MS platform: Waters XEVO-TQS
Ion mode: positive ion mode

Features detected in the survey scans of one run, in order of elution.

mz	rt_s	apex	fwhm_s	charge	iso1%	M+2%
141.371	233	1.0e7	37	-	-	-
128.498	233	1.0e7	14	-	-	-
148.927	233	1.0e7	27	-	-	-
139.770	233	1.0e7	96	-	-	-
159.942	233	1.0e7	43	-	-	-
144.188	233	9.9e6	45	-	-	-
192.154	233	9.9e6	61	-	-	-
145.918	233	9.9e6	39	-	-	-
279.690	233	9.6e6	20	-	-	-
97.630	233	9.6e6	43	-	-	-
159.238	233	9.3e6	29	-	-	-
71.884	233	9.3e6	10	-	-	-
103.202	233	8.7e6	22	-	-	-
174.351	233	8.6e6	14	-	-	-
127.346	233	8.6e6	22	-	-	-
61.381	236	1.7e7	10	-	-	-
56.321	236	1.4e7	10	-	-	-
130.484	236	1.3e7	12	-	-	-
83.220	236	1.2e7	10	-	-	-
116.458	236	1.2e7	10	-	-	-
84.373	236	1.2e7	16	-	-	-
59.395	236	1.2e7	10	-	-	-
74.190	236	1.2e7	12	-	-	-
71.948	236	1.2e7	31	-	-	-
72.012	236	1.2e7	16	-	-	-
82.836	236	1.1e7	124	-	-	-
138.553	236	1.1e7	10	-	-	-
121.262	236	1.1e7	71	-	-	-
84.757	236	1.1e7	84	-	-	-
127.025	236	1.1e7	196	-	-	-
114.986	236	1.1e7	69	-	-	-
83.348	236	1.1e7	10	-	-	-
112.232	236	1.1e7	88	-	-	-
135.159	236	1.0e7	14	-	-	-
146.238	236	1.0e7	75	-	-	-
88.215	236	1.0e7	20	-	-	-
120.749	236	1.0e7	51	-	-	-
146.686	236	1.0e7	16	-	-	-
111.783	236	9.9e6	45	-	-	-
155.524	236	9.9e6	14	-	-	-
192.218	236	9.7e6	59	-	-	-
124.976	236	9.7e6	16	-	-	-
126.833	236	9.6e6	31	-	-	-
88.151	236	9.3e6	31	-	-	-
55.873	238	1.9e7	14	-	-	-
55.809	238	1.8e7	37	-	-	-
145.469	238	1.6e7	20	-	-	-
179.538	238	1.4e7	12	-	-	-
131.444	238	1.4e7	12	-	-	-
119.404	238	1.3e7	10	-	-	-
74.062	238	1.2e7	35	-	-	-
97.438	238	1.2e7	12	-	-	-
99.359	238	1.2e7	14	-	-	-
162.312	238	9.4e6	22	-	-	-
132.085	238	9.3e6	43	-	-	-
143.228	240	1.1e7	157	-	-	-
138.809	240	1.1e7	39	-	-	-
145.982	240	9.5e6	96	-	-	-
219.113	242	9.1e6	31	-	-	-
196.893	246	9.3e6	10	-	-	-
128.883	252	1.2e7	65	-	-	-
129.331	252	1.1e7	18	-	-	-
130.420	254	1.5e7	35	-	-	-
56.257	254	1.4e7	12	-	-	-
111.527	254	1.4e7	61	-	-	-
55.616	254	1.4e7	10	-	-	-
120.557	254	1.3e7	57	-	-	-
83.220	254	1.3e7	59	-	-	-
74.318	254	1.2e7	10	-	-	-
112.168	254	1.1e7	275	-	-	-
128.819	254	1.1e7	27	-	-	-
114.089	254	1.1e7	124	-	-	-
127.666	254	1.1e7	82	-	-	-
126.385	254	9.7e6	16	-	-	-
141.307	254	9.4e6	24	-	-	-
126.961	254	9.4e6	20	-	-	-
127.282	254	9.2e6	45	-	-	-
160.455	254	9.2e6	14	-	-	-
126.897	254	9.0e6	29	-	-	-
140.794	254	8.2e6	16	-	-	-
55.745	256	1.7e7	12	-	-	-
86.486	256	1.3e7	31	-	-	-
121.070	256	1.2e7	306	-	-	-
117.611	256	1.1e7	10	-	-	-
160.134	256	1.1e7	133	-	-	-
73.998	256	1.1e7	10	-	-	-
139.193	256	1.1e7	153	-	-	-
127.089	256	1.1e7	59	-	-	-
159.110	256	1.1e7	43	-	-	-
59.267	256	1.1e7	8	-	-	-
116.458	256	1.1e7	10	-	-	-
59.331	256	1.1e7	10	-	-	-
138.873	256	1.0e7	37	-	-	-
145.533	256	1.0e7	14	-	-	-
116.266	256	1.0e7	110	-	-	-
73.805	256	1.0e7	14	-	-	-
143.356	256	1.0e7	20	-	-	-
114.025	256	9.9e6	29	-	-	-
103.074	256	9.8e6	22	-	-	-
158.982	256	9.6e6	86	-	-	-
